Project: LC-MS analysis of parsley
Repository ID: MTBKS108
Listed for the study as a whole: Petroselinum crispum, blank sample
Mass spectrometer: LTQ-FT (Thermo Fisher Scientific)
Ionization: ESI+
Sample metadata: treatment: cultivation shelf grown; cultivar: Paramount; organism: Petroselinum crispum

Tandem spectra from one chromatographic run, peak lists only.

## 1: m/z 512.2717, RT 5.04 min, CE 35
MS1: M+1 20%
343.2597 ... 439; 366.1876 ... 483; 449.2684 ... 896; 466.4583 ... 883; 467.4011 ... 833; 471.2912 ... 844; 476.4479 ... 472; 493.6706 ... 561; 494.5100 ... 999; 495.2921 ... 487

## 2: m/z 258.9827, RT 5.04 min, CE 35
197.2332 ... 367; 198.9348 ... 302; 203.1963 ... 257; 213.1036 ... 230; 216.1784 ... 168; 218.0944 ... 619; 230.0167 ... 227; 231.2031 ... 349; 241.2096 ... 999; 242.1474 ... 215

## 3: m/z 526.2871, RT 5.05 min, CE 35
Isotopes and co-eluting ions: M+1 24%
349.2825 ... 416; 350.2700 ... 295; 393.3249 ... 414; 402.2100 ... 281; 454.0092 ... 323; 481.2880 ... 999; 482.3154 ... 298; 490.9105 ... 389; 507.3227 ... 314; 509.1370 ... 300

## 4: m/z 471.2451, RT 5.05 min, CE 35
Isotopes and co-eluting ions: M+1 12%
229.0033 ... 362; 339.3201 ... 293; 383.2086 ... 999; 427.2932 ... 853; 435.1342 ... 303; 443.2105 ... 330; 448.0082 ... 346; 449.1416 ... 825; 453.3163 ... 866; 460.1900 ... 366

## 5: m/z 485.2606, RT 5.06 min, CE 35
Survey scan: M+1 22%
425.4564 ... 581; 426.2674 ... 228; 427.1608 ... 232; 439.7168 ... 572; 455.1667 ... 999; 457.2661 ... 289; 464.0175 ... 249; 466.4604 ... 358; 467.3861 ... 942; 475.9198 ... 778

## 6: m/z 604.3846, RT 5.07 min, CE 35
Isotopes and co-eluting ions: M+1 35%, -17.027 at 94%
177.1592 ... 111; 207.1229 ... 766; 263.1471 ... 599; 474.3802 ... 149; 474.9895 ... 999; 530.3342 ... 110; 531.0593 ... 349; 581.3004 ... 28; 586.1700 ... 63; 586.9971 ... 51

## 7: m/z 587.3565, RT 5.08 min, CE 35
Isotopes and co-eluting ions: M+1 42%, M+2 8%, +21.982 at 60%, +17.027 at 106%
269.3212 ... 266; 386.3596 ... 256; 531.2386 ... 282; 533.1105 ... 382; 546.0453 ... 466; 562.9243 ... 311; 565.0909 ... 266; 569.1924 ... 999; 575.0053 ... 387; 578.2728 ... 611

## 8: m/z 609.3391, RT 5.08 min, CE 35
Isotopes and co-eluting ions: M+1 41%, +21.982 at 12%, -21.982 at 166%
223.1935 ... 51; 406.6717 ... 62; 455.9628 ... 56; 522.8482 ... 46; 567.8793 ... 52; 591.2442 ... 999; 592.2624 ... 232; 594.5994 ... 59; 600.9159 ... 76; 602.6328 ... 92

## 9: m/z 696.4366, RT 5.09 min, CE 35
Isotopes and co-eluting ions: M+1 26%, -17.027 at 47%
265.2201 ... 119; 485.1163 ... 153; 609.3989 ... 134; 635.2353 ... 85; 650.5284 ... 151; 661.6641 ... 88; 679.3856 ... 999; 681.4449 ... 179; 684.2148 ... 125; 687.3249 ... 117

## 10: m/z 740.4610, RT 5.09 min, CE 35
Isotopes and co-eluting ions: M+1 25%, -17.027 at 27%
247.1790 ... 195; 397.4909 ... 191; 569.1675 ... 131; 642.4122 ... 131; 694.3190 ... 96; 704.7560 ... 290; 712.7679 ... 688; 722.3814 ... 999; 723.2600 ... 999; 725.5998 ... 265

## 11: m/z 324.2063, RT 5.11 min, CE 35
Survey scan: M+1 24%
212.1208 ... 34; 268.1308 ... 999

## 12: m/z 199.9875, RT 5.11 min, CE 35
158.8729 ... 999; 181.8228 ... 34

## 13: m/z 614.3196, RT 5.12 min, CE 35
270.1955 ... 125; 368.6594 ... 140; 502.9340 ... 123; 543.8853 ... 156; 555.3946 ... 120; 561.7726 ... 187; 572.9837 ... 170; 584.2135 ... 340; 591.2685 ... 437; 595.4810 ... 999

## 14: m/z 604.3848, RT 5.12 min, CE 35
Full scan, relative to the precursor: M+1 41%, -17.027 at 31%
176.9865 ... 84; 207.1282 ... 632; 263.0846 ... 520; 474.9058 ... 999; 530.8397 ... 416; 562.5609 ... 45; 568.3832 ... 36; 584.2824 ... 41; 586.5356 ... 50; 595.0723 ... 118

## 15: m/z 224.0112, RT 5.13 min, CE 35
132.1279 ... 35; 149.0936 ... 43; 153.1379 ... 74; 182.9743 ... 999; 188.1070 ... 41; 200.8674 ... 90; 205.1316 ... 139; 206.1318 ... 152; 207.0450 ... 219; 208.0576 ... 159

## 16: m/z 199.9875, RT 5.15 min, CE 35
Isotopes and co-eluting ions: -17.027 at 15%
158.8605 ... 999; 182.0009 ... 12

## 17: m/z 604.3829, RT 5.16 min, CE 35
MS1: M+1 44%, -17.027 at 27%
177.1360 ... 134; 207.1967 ... 845; 263.1563 ... 570; 328.1930 ... 60; 474.3661 ... 77; 475.0522 ... 999; 530.9931 ... 393; 562.1352 ... 49; 587.1838 ... 52; 597.6020 ... 48

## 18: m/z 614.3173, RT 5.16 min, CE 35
452.3671 ... 316; 521.4897 ... 346; 534.9091 ... 992; 568.1696 ... 815; 572.7827 ... 999; 575.9503 ... 870; 578.3282 ... 401; 595.2278 ... 694; 601.0231 ... 475; 602.5819 ... 604

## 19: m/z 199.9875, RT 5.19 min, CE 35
158.8700 ... 999; 182.1049 ... 17

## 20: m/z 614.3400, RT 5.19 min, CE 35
438.1882 ... 515; 452.3059 ... 334; 557.5026 ... 392; 559.9158 ... 489; 567.2642 ... 573; 570.0173 ... 540; 590.0999 ... 426; 595.5785 ... 999; 596.6690 ... 309; 603.5188 ... 331

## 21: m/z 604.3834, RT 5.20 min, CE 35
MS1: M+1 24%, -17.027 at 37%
177.2131 ... 74; 207.1290 ... 528; 263.0924 ... 482; 474.9026 ... 999; 530.7401 ... 294; 531.3702 ... 52; 562.4987 ... 42; 582.2127 ... 31; 585.5865 ... 35; 586.8445 ... 67

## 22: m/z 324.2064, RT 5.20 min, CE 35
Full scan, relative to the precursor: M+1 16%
212.0727 ... 25; 212.9869 ... 30; 268.1490 ... 756; 269.1392 ... 999; 283.9127 ... 21; 307.0493 ... 33

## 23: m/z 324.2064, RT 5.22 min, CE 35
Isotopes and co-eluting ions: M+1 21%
212.1064 ... 32; 268.1560 ... 999

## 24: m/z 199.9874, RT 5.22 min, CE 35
158.8734 ... 999; 182.0293 ... 16

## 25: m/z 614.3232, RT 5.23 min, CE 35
229.8345 ... 477; 255.2741 ... 285; 415.2784 ... 340; 541.2424 ... 300; 567.5967 ... 528; 570.0905 ... 660; 572.7706 ... 999; 586.0018 ... 842; 594.4451 ... 541; 595.5908 ... 540

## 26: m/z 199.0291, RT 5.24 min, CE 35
68.9056 ... 92; 80.9903 ... 131; 82.9585 ... 185; 92.9748 ... 85; 95.0352 ... 117; 97.0355 ... 189; 107.0001 ... 145; 111.0692 ... 146; 121.1033 ... 83; 157.9394 ... 999

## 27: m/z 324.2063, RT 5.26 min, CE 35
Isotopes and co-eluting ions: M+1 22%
212.1910 ... 31; 268.1387 ... 999

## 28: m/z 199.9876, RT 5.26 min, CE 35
158.8587 ... 999; 182.0934 ... 20

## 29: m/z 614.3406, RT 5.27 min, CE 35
485.8087 ... 443; 570.1312 ... 400; 571.8602 ... 271; 576.5750 ... 310; 583.6373 ... 268; 594.2936 ... 549; 595.8513 ... 857; 597.1655 ... 727; 605.3854 ... 999; 607.0114 ... 438

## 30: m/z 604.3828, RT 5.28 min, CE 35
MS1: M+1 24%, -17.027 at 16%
177.1710 ... 125; 207.0919 ... 512; 263.2077 ... 453; 474.2589 ... 78; 475.0916 ... 999; 530.9303 ... 402; 559.6030 ... 49; 565.6172 ... 87; 579.4020 ... 70; 585.9113 ... 113

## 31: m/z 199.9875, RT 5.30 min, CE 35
158.8966 ... 999; 182.1184 ... 19

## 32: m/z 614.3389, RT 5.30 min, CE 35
274.0070 ... 999; 307.2211 ... 553; 405.0609 ... 663; 522.2264 ... 569; 555.9014 ... 869; 585.4146 ... 596; 592.7192 ... 924; 594.6185 ... 589; 595.7603 ... 716; 597.0109 ... 653

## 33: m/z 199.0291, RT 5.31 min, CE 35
69.0212 ... 81; 80.9915 ... 86; 82.9988 ... 160; 95.0762 ... 85; 97.0607 ... 158; 106.9549 ... 104; 110.9762 ... 116; 120.9659 ... 95; 157.9113 ... 999; 180.9826 ... 75

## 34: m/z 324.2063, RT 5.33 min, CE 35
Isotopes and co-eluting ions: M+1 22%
212.0654 ... 29; 268.1703 ... 999

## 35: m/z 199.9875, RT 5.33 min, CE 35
158.9352 ... 999; 176.6735 ... 10; 182.0278 ... 19

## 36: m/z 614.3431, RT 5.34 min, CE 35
357.4023 ... 225; 390.8727 ... 330; 475.4302 ... 308; 539.3110 ... 218; 567.6358 ... 217; 585.6927 ... 861; 590.7827 ... 760; 591.8644 ... 999; 595.5135 ... 750; 606.3174 ... 311

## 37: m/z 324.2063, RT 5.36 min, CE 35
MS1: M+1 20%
212.0895 ... 27; 268.1638 ... 999

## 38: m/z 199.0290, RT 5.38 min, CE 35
69.0502 ... 91; 80.9433 ... 101; 82.9935 ... 189; 94.9691 ... 96; 96.9537 ... 180; 100.0222 ... 86; 107.0562 ... 115; 111.1016 ... 111; 121.0044 ... 94; 157.8788 ... 999

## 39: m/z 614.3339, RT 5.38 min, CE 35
427.3424 ... 535; 468.8503 ... 865; 492.2979 ... 443; 542.7667 ... 263; 555.4437 ... 416; 572.5184 ... 567; 590.3624 ... 605; 599.4781 ... 781; 605.8201 ... 999; 610.9843 ... 316

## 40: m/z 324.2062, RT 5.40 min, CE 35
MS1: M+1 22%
212.0901 ... 34; 268.1549 ... 999

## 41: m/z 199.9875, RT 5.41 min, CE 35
111.0219 ... 11; 158.8722 ... 999; 182.0492 ... 15

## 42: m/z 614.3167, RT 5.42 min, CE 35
488.9845 ... 616; 533.8678 ... 611; 557.6392 ... 319; 578.6300 ... 628; 584.7402 ... 456; 592.9429 ... 836; 596.3702 ... 936; 597.3293 ... 741; 605.4280 ... 762; 606.2016 ... 999

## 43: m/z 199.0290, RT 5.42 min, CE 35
69.0463 ... 97; 81.0377 ... 101; 82.9672 ... 177; 93.0421 ... 87; 95.0581 ... 94; 97.0676 ... 197; 107.0711 ... 104; 111.1287 ... 123; 121.0254 ... 106; 157.8968 ... 999

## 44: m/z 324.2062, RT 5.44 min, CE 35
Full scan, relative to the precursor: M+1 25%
212.0995 ... 34; 268.1385 ... 999

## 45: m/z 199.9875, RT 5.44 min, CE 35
111.0256 ... 12; 158.8755 ... 999; 182.1007 ... 16

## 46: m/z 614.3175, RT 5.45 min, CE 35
221.1806 ... 250; 484.1006 ... 262; 504.5211 ... 256; 570.9713 ... 321; 572.5712 ... 243; 578.8003 ... 764; 587.1762 ... 327; 596.0049 ... 999; 596.7315 ... 397; 597.4940 ... 272

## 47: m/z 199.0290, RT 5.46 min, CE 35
68.9040 ... 92; 81.0829 ... 91; 82.8789 ... 210; 92.9886 ... 79; 95.0439 ... 97; 97.0431 ... 164; 107.0532 ... 116; 110.9617 ... 117; 121.0547 ... 85; 157.9762 ... 999

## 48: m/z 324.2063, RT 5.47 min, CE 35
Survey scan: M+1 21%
212.1526 ... 33; 268.1522 ... 999

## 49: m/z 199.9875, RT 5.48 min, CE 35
111.0562 ... 10; 158.8579 ... 999; 182.0667 ... 21

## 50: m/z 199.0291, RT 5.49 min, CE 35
68.9684 ... 80; 81.0024 ... 92; 92.9050 ... 83; 95.0191 ... 90; 97.0674 ... 135; 107.0080 ... 82; 111.0516 ... 120; 113.9836 ... 70; 121.0773 ... 65; 157.9288 ... 999

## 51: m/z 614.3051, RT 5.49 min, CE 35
261.2313 ... 439; 391.3256 ... 470; 410.2680 ... 344; 552.5261 ... 564; 568.1744 ... 666; 592.7335 ... 999; 595.2388 ... 874; 596.0317 ... 353; 596.8450 ... 529; 601.6651 ... 495

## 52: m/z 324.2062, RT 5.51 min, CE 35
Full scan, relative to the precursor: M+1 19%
212.1537 ... 33; 268.1654 ... 999

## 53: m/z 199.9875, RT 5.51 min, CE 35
110.9568 ... 11; 158.8829 ... 999; 181.9856 ... 13

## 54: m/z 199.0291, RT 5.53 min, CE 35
68.9655 ... 85; 80.9975 ... 85; 83.0472 ... 176; 94.9736 ... 103; 97.0365 ... 158; 106.9552 ... 117; 111.1117 ... 119; 121.0375 ... 97; 128.0763 ... 85; 158.0051 ... 999

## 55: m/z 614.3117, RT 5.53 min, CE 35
326.2693 ... 333; 406.4500 ... 378; 482.7203 ... 202; 486.8866 ... 225; 541.1798 ... 198; 567.9549 ... 192; 569.0327 ... 499; 570.6003 ... 528; 572.5175 ... 870; 596.2298 ... 999

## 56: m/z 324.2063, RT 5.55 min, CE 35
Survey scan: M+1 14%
212.0921 ... 33; 268.1773 ... 999

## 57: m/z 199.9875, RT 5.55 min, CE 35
111.0716 ... 11; 158.8446 ... 999; 182.0494 ... 16

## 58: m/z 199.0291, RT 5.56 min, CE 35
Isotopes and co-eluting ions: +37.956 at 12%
69.0582 ... 56; 81.0222 ... 86; 83.0935 ... 121; 95.0218 ... 56; 97.0186 ... 149; 100.0995 ... 52; 106.9833 ... 67; 111.0275 ... 82; 121.0633 ... 66; 157.9227 ... 999

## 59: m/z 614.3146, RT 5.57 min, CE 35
358.2136 ... 361; 493.5767 ... 401; 512.1771 ... 313; 557.4504 ... 767; 572.9073 ... 581; 577.1475 ... 377; 591.3311 ... 718; 595.4351 ... 999; 601.7902 ... 351; 602.6716 ... 583

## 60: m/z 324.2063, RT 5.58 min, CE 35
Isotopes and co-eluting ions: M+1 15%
212.1666 ... 33; 268.1646 ... 999
